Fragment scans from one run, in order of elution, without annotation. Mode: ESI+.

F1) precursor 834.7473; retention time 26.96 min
strong (>30%): 815.6680 816.6821
medium (5-30%): 357.2290 591.3922 817.6190
weak (<5%): 221.2708 265.2445 309.3435 313.3320 353.3081 397.3312 441.3742 727.6313 771.7004 818.6863

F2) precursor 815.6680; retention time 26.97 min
strong (>30%): 177.1017 221.2021 265.2318 309.3090 313.3257 353.1695 357.2677 397.2878 441.2870 591.4263 727.6373 771.6323
medium (5-30%): 223.2332 314.3040 358.1900 485.2670 503.4381 529.2997 547.3640 551.5981 573.3820 592.4857 595.5894 621.4998 639.6355 683.5585 709.7247 772.6058

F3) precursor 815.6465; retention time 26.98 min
strong (>30%): 177.1547 221.1716 265.2418 309.2937 313.3578 353.3010 357.2881 397.2563 441.3735 591.5847 727.5805 771.5693
medium (5-30%): 269.2909 355.3245 358.3008 463.4758 485.3923 503.4395 529.4184 533.1454 547.5894 592.6284 595.5560 639.4985 683.5479 709.1784 772.4905 797.4752

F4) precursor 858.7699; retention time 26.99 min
strong (>30%): 841.5418 842.6190
medium (5-30%): 591.4234 839.6490
weak (<5%): 221.2317 265.2194 309.2490 339.3390 353.3173 383.3539 397.4071 441.3369 797.6398 856.7652

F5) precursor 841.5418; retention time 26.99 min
strong (>30%): 265.2457 309.3594 339.2873 353.3248 383.0731 397.3403 591.4362 753.6410 797.5449
medium (5-30%): 177.1027 221.2187 275.3039 295.3085 441.2330 485.3226 503.2661 529.2701 533.6279 547.3182 559.6281 573.3907 577.4948 592.5127 709.7012 735.4319 751.6016 798.6030 823.5259

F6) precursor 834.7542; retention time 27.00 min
strong (>30%): 815.6269 816.6008
medium (5-30%): 357.3231 817.5953
weak (<5%): 177.2167 313.2034 353.3239 397.3616 441.3521 591.4798 771.6005 818.7252

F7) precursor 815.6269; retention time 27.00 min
strong (>30%): 177.0811 265.1071 309.2321 313.3401 353.2823 357.3370 397.2997 529.4587 591.5739 727.5062 771.5923
medium (5-30%): 221.0649 311.2530 355.2996 401.3500 441.3272 485.2752 507.5681 551.4678 592.4566 595.2840 621.2892 639.6791 665.4733 683.4881 728.5930 772.6168 797.5610

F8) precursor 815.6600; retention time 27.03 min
strong (>30%): 177.2231 265.2684 309.2990 313.1912 353.2639 357.1991 397.3562 591.5156 727.6702 771.5495
medium (5-30%): 221.2425 269.2179 314.2975 358.2264 401.2578 441.3839 485.3842 507.5715 529.4259 551.5416 573.3127 577.5690 592.5786 595.6029 621.3036 728.7280 772.6275 797.4435

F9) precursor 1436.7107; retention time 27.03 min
strong (>30%): 1158.3715 1258.1434
medium (5-30%): 423.4965 435.4645 561.5953 653.7617 657.6622 684.3690 688.5809 697.4272 702.5905 725.7213 765.7263 832.1000 849.8146 951.9927 1008.2301 1009.8398 1159.1058 1176.1272 1348.3612 1366.2865 1374.0481 1417.2178 1418.1733 1420.3253 1426.6582 1433.8820

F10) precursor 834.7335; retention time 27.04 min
strong (>30%): 815.5933 816.6042
medium (5-30%): 817.6575
weak (<5%): 177.0760 221.2615 265.2156 309.2810 313.3135 353.3402 357.2690 397.3601 441.3002 591.4750 727.5731 818.6338

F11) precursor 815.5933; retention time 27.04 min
strong (>30%): 177.0929 221.1472 265.2033 309.1971 313.2829 353.2747 357.3684 397.3796 441.3842 591.4713 727.5771 771.5577
medium (5-30%): 223.2056 354.3524 358.3907 401.2230 485.3754 529.5172 551.5358 577.3680 592.4259 639.5400 640.5786 683.6824 684.6794 709.1737 728.6331 772.7358

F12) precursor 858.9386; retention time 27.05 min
strong (>30%): 841.5634 842.6413
medium (5-30%): 591.3932 839.5364 843.5891
weak (<5%): 195.2072 221.1964 265.1079 309.2629 339.2310 353.2007 383.3848 397.2239 441.3585 797.7578 856.7025

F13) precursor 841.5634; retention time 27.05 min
strong (>30%): 177.2267 265.2448 309.3378 339.3411 591.4556 753.6685 797.5549
medium (5-30%): 221.2423 327.1348 353.3019 383.3964 397.4045 398.3763 441.2831 485.4137 503.5014 529.4222 533.4880 559.5267 592.4580 621.6030 709.6605 735.4515 751.6614 753.0186 754.5815 798.5338 821.8110

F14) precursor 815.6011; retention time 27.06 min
strong (>30%): 177.1673 221.2006 265.2640 309.2209 353.1533 357.2728 397.3112 441.3026 591.5458 727.6528 771.6677 772.7089
medium (5-30%): 311.3096 358.3969 401.3813 485.4022 503.5052 529.2347 533.4131 551.5766 592.5114 595.5891 621.5596 639.6611 665.3830 683.6701 709.4638 797.4556

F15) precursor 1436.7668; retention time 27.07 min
strong (>30%): 1158.2902 1258.2290
medium (5-30%): 547.8420 603.6367 681.6161 816.0244 861.8323 871.9379 939.7490 954.0925 982.2223 1106.2350 1134.0115 1162.1025 1329.8511 1348.2013 1366.1997 1411.5856 1420.0133
weak (<5%): 449.4485 651.8231 859.8555 875.6842 901.9951 998.1029 1010.0494 1384.2367 1402.4753

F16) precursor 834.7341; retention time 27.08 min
strong (>30%): 815.6189 816.6194
medium (5-30%): 357.2678 817.6762
weak (<5%): 177.0738 221.1482 265.1390 309.1589 313.2317 353.3372 397.2489 441.2158 591.4522 818.7922

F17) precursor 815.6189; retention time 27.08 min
strong (>30%): 177.1593 265.2664 309.2151 313.2817 353.2936 357.3383 397.3716 551.6931 591.4288 727.5919 771.5115
medium (5-30%): 221.2129 223.2836 269.1334 311.3532 401.0935 441.3256 485.3409 503.4516 529.2964 573.3171 577.3725 592.4992 595.6320 683.6021 709.5121 728.6443 772.7429

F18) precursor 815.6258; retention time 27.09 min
strong (>30%): 177.2229 221.1627 265.1474 309.2750 313.3743 353.3193 357.3149 591.5023 592.6194 727.6845 771.5536
medium (5-30%): 397.3167 401.0234 441.3095 463.5016 485.4301 489.2303 503.5066 507.4882 529.4012 551.3730 573.3437 595.5455 639.4671 683.5062 709.3607 728.6253 772.5363

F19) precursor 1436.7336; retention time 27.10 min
strong (>30%): 1158.1152 1258.1155
medium (5-30%): 569.6212 587.6135 613.6548 711.6190 735.6586 765.7186 767.9358 833.8331 849.9000 886.1083 1009.2068 1012.2778 1159.2452 1162.2349 1176.1409 1274.7651 1321.3834 1330.1835 1366.2899 1399.6771 1416.1936 1420.0635
weak (<5%): 371.3518 583.7181 695.7695 1160.4109

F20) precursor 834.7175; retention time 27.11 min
strong (>30%): 815.6345 816.6493
medium (5-30%): 817.6699
weak (<5%): 177.2175 221.2085 265.1092 309.1908 313.3359 353.2523 357.3387 397.2259 441.3539 591.4566 771.5726 818.7382

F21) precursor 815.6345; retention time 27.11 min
strong (>30%): 177.2060 221.2048 265.2185 309.3694 313.2958 353.2996 357.2798 397.3838 441.3854 591.5270 727.5510 771.5217
medium (5-30%): 401.2195 445.2716 485.3978 486.5544 503.3845 507.6111 551.5017 573.3740 592.5710 595.5643 621.4337 639.5086 683.4941 728.6422 772.7302 797.4089

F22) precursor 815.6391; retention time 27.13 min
strong (>30%): 177.2124 265.1864 309.3406 313.2493 353.2255 357.2296 397.2726 591.3879 727.6190 771.6257
medium (5-30%): 221.1752 314.3703 358.2106 400.9886 441.3268 485.4222 503.4483 507.5229 529.4255 551.6205 577.6270 592.5010 639.6630 683.7205 684.6677 728.5497 772.6560 797.3965

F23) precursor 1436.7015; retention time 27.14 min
strong (>30%): 1158.1709 1258.0593
medium (5-30%): 409.7207 493.6544 558.7308 697.8160 789.9786 793.7396 815.9720 833.9045 835.8073 861.7515 1022.0208 1159.2166 1160.3403 1162.2017 1212.1532 1330.1381 1348.2595 1420.1923 1434.2706
weak (<5%): 557.6853 693.9122 831.9440 845.9939 849.6121 1062.3834 1134.1257

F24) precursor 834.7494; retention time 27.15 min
strong (>30%): 815.5784 816.6032
medium (5-30%): 357.2834 591.4643 817.6019
weak (<5%): 265.3041 309.2907 313.2755 353.3885 397.2803 727.5091 771.5381 818.7159

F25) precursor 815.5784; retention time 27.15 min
strong (>30%): 177.1232 221.1774 265.1677 309.2268 313.3448 353.3006 357.2811 397.2568 591.4620 727.5483 771.5269
medium (5-30%): 267.3245 358.3257 398.4325 441.2685 485.2222 507.5574 529.4220 533.3543 551.5978 592.4930 595.5500 639.5437 683.5794 709.4657 728.6922 772.4617 797.6146

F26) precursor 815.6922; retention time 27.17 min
strong (>30%): 177.0915 221.1938 265.2264 309.2758 313.2647 353.2925 357.2125 397.3254 591.5397 727.5842 771.6498
medium (5-30%): 219.2481 314.3242 441.3753 485.3724 503.4534 507.5795 529.3293 592.4594 595.6673 621.3047 639.5676 665.4004 683.5923 709.4435 728.5145 772.5815 797.0640

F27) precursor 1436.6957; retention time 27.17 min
strong (>30%): 1158.2821 1258.2664
medium (5-30%): 425.5152 477.4456 502.3747 531.7328 591.6832 758.7134 803.9950 843.3861 871.9518 942.4539 954.2637 995.8079 998.0399 1076.1587 1107.8408 1159.3420 1161.9658 1320.4349 1348.2303 1366.2357 1388.0190 1395.3231
weak (<5%): 561.5166 613.8730 817.8187 1284.0870

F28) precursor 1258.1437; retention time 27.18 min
strong (>30%): 357.3650 385.2001 501.5402 519.7995 545.6274 557.4727 643.5317 671.8417 704.9807 793.7098 815.6535 831.7701 862.9990 875.8218 904.0317 927.4285 940.1616 952.2647 995.1320 996.1749 1054.2988 1080.2588 1149.7583 1160.3391 1176.2593 1178.0601 1188.3892 1258.1569

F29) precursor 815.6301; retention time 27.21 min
strong (>30%): 177.1326 221.2112 265.1066 309.2309 313.3574 353.2465 357.2371 397.3031 441.3026 591.5113 727.4741 771.5331
medium (5-30%): 205.0415 269.3395 314.3477 358.2954 485.3942 503.4373 529.2753 551.4587 592.3038 595.4412 639.6059 683.4372 728.6792 772.7177 795.5259 797.2524

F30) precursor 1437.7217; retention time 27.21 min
strong (>30%): 1258.1348
medium (5-30%): 818.0009 849.9717 929.6935 953.9789 969.9397 1158.2222 1159.2091 1160.3192 1176.1578 1330.3621 1348.3575 1366.1853 1420.0474
weak (<5%): 381.4576 531.6330 543.5736 561.4964 697.7499 749.9205 781.6704 871.5830 885.9103 927.8176 1038.0525 1065.9006 1078.0513 1162.1050

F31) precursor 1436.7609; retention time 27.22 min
strong (>30%): 1158.1901 1258.1135
medium (5-30%): 627.7288 817.9039 940.1674 953.8512 1159.2803 1160.3096 1320.1780 1419.7418
weak (<5%): 517.5052 519.7334 655.8849 709.5807 763.8200 792.0322 859.9827 885.9299 927.7695 997.9264 1022.0781 1076.1489 1162.5862 1176.0807 1348.3844 1366.3606 1399.1401 1417.5963

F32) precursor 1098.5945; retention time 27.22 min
strong (>30%): 917.9048 919.0237 919.8545 1079.9089 1082.0386
medium (5-30%): 357.2631 383.3288 385.4408 425.4040 453.2757 613.6773 629.5748 657.7564 821.6310 932.0640 989.8915 990.8217 991.8683 1007.7576 1008.9398 1009.9983 1025.9537 1026.9883 1027.9486 1043.8728 1044.8636 1045.9700 1080.9722

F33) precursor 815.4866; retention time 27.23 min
strong (>30%): 177.1734 221.2019 265.1383 309.2032 313.3510 353.2920 357.2607 397.3464 441.3196 485.2819 591.4047 727.5923 771.6547
medium (5-30%): 175.1677 267.3148 311.3293 507.5077 547.4580 551.5673 573.4599 577.4189 592.4536 595.5476 683.5054 728.6541 772.6586 795.5328 796.8376

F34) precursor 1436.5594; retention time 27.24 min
strong (>30%): 1158.1420
medium (5-30%): 1159.0945 1160.2983 1258.0557 1320.2784 1434.2263
weak (<5%): 353.4133 531.7540 545.6542 625.4346 639.6725 670.2638 711.8995 807.9447 952.0513 955.9248 960.9065 966.2328 993.8778 1022.2288 1048.0065 1076.1089 1285.3787 1288.4702 1297.9242 1339.9197 1415.4266 1433.3116

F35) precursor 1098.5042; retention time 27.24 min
strong (>30%): 917.7776 918.8322 919.9836 1079.8037
medium (5-30%): 357.3146 385.4606 453.4296 493.4250 669.6103 713.2820 819.8250 929.7043 989.9221 990.9026 991.9040 1007.8970 1009.0051 1010.0012 1025.7856 1026.8916 1027.8887 1043.8118 1045.0416 1045.9255 1080.7952 1081.7551
weak (<5%): 655.6983 1079.1289

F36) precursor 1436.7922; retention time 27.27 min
strong (>30%): 1158.1815
medium (5-30%): 1062.0602 1159.2222 1258.3120 1320.2697
weak (<5%): 447.4649 463.5130 557.7175 563.5973 585.8105 587.7228 613.7348 639.7844 667.7218 707.6969 735.5903 763.2079 789.9019 886.4055 918.2466 926.0808 954.1343 1116.3611 1160.2014 1162.2183 1321.3929 1418.6373 1434.1088

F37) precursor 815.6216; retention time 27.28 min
strong (>30%): 265.2569 309.3060 313.3134 353.3256 357.2451 397.3688 441.3761 591.3834 727.5300 771.5620
medium (5-30%): 175.1524 221.2285 223.1725 358.3151 399.4207 485.4091 503.3848 529.4236 551.5558 573.3798 595.6515 639.6166 665.4460 683.5423 709.5428 728.5481 772.5858 795.7401

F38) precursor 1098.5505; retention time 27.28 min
strong (>30%): 917.8132 918.9140 919.9092 1079.7051
medium (5-30%): 425.5031 453.3450 493.3885 521.5848 589.5576 657.6064 697.7336 725.6756 819.9100 835.8240 929.9224 989.9153 990.8362 1007.9432 1008.9389 1009.8154 1025.8918 1026.8779 1027.9370 1043.8370 1044.9413 1045.8716 1080.8083 1081.9058

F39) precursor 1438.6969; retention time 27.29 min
strong (>30%): 1258.2045 1259.2976
medium (5-30%): 885.8767 954.0897 997.9983 1065.9729 1159.0691 1160.1633 1176.0857 1366.0778 1420.2274
weak (<5%): 491.6675 495.3964 517.5735 613.8618 657.6823 681.7398 735.8239 749.8834 777.9309 803.8822 817.9764 849.7698 857.9932 1010.1191 1022.1072 1330.0659 1348.1490

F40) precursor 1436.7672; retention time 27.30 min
strong (>30%): 1158.1366 1159.1711
medium (5-30%): 1258.2346 1412.0430 1420.1201
weak (<5%): 751.9300 763.7566 778.2452 789.8478 829.7900 870.1436 871.8336 897.8748 911.8899 937.8661 940.0422 954.0477 966.1494 1008.0344 1034.1318 1048.1960 1061.8630 1064.0743 1102.0168 1176.2823 1256.4189 1320.2548 1434.0372

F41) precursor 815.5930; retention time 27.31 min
strong (>30%): 177.1034 221.1586 265.2086 309.2711 313.2793 353.2902 357.2910 397.1808 441.2615 591.4064 727.6014 771.5747
medium (5-30%): 267.2526 311.3831 358.4044 401.2284 507.5103 529.4163 533.2672 547.3796 551.6055 573.2807 592.4119 639.6312 683.6098 709.6230 728.5616 795.5526

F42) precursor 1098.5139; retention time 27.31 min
strong (>30%): 917.8120 918.8217 1079.7617
medium (5-30%): 371.3307 425.2451 535.5381 613.6618 629.6879 657.5862 821.6795 835.7375 917.1985 919.9678 929.8760 959.6118 989.9606 990.9407 991.9056 1007.9238 1008.9233 1025.8750 1026.8953 1027.8647 1043.8130 1044.9198 1061.8435 1080.7194 1081.8883

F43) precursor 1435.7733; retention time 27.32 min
strong (>30%): 1158.1556
medium (5-30%): 1320.1776 1401.2980
weak (<5%): 381.6914 421.3588 545.5778 573.6508 603.4919 667.6841 679.6169 693.6750 709.9402 721.7724 775.5712 801.6923 817.5101 848.7051 938.1521 940.5114 966.0344 1048.1080 1110.6990 1302.4647 1331.0471 1365.9342 1374.3390 1388.7150 1415.6438

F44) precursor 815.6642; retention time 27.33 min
strong (>30%): 177.1266 221.1196 265.2965 309.2933 313.3724 353.3658 357.2629 397.2848 441.3793 591.4540 727.5896 771.5336
medium (5-30%): 223.2556 358.3092 485.3085 503.4349 529.3657 547.4493 551.6029 573.4294 577.3165 592.4716 639.6910 665.5021 683.7018 728.7352 795.5455 796.5473

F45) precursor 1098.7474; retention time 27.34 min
strong (>30%): 917.9004 918.9117 919.8401 1079.8027
medium (5-30%): 357.4003 385.3905 425.4918 453.3532 493.5020 561.6032 821.8234 835.8698 929.8716 989.8235 990.8491 991.8901 1007.8486 1008.8316 1009.9572 1025.8702 1026.9380 1027.9261 1043.9208 1044.9241 1045.9025 1061.8044 1080.8416 1081.8763

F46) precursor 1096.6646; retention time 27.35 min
strong (>30%): 917.9155 1025.8541 1079.9995
medium (5-30%): 425.3518 493.5562 561.6272 613.6211 657.7830 711.5112 767.6147 817.8667 819.7083 821.8393 836.0060 929.9665 941.9579 959.5898 989.8823 1007.9399 1043.9430 1061.8025 1095.0646
weak (<5%): 533.3160 545.6688 557.6542 587.6179 979.8575 1094.0491

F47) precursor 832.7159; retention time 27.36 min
strong (>30%): 815.6037 816.6133
medium (5-30%): 313.3495 357.1967 813.6437 814.9548 830.7338
weak (<5%): 265.2231 309.3354 353.2966 397.3801 441.3452 591.5300 676.8759 727.5815 771.7128 795.6315

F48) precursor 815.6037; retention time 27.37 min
strong (>30%): 177.1366 221.0793 265.2496 309.1756 353.2684 357.3297 441.3398 591.4067 727.5959 771.5891 795.4784
medium (5-30%): 223.2085 269.3358 358.3101 397.2817 399.2462 485.2624 503.3697 507.5703 529.2768 551.5346 573.4738 639.5415 683.6565 709.5266 728.6783 772.6667 797.4920

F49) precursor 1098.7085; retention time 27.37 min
strong (>30%): 917.8361 918.8386 1079.7151
medium (5-30%): 357.3677 385.3490 453.4830 517.5385 561.5759 657.4839 725.6365 819.9135 820.9302 920.0084 929.8032 989.8594 990.8566 991.8560 1007.9395 1008.8709 1010.0827 1025.9104 1026.9224 1027.9731 1043.8435 1044.9106 1046.0096 1080.7812 1081.8807

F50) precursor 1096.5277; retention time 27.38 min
strong (>30%): 917.8311 1025.7578 1079.6957
medium (5-30%): 357.4238 425.4623 517.5516 535.5901 575.6786 578.5341 625.6900 699.7709 739.6704 793.7202 817.8477 835.7386 929.8843 957.6509 958.7285 959.7351 979.9883 980.9907 989.8459 1007.7895 1043.8453 1061.8430 1076.4103 1093.8779 1094.8389

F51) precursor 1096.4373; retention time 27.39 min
strong (>30%): 917.8655 1007.8599 1025.8347 1079.9603
medium (5-30%): 313.3477 423.3173 425.3444 603.5462 655.7532 667.9176 767.6226 817.8798 818.7669 819.8500 929.6579 941.8288 957.9934 961.8685 989.8094 1043.7141 1048.4370 1060.4990 1061.6458 1071.9750 1076.9236 1077.7471 1078.8809 1093.5284

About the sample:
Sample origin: Halococcoides cellulosivorans
Mass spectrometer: LTQ XL
This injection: setting: hypersaline lake isolate; material: archaeal biomass lipid extract
Title: Lipidome of archaea From Hypersaline Lakes2
Tags: amylolytic natronoarchaea, sulfur-respiring haloarchaea, hypersaline lakes, lipids, archaea
Repository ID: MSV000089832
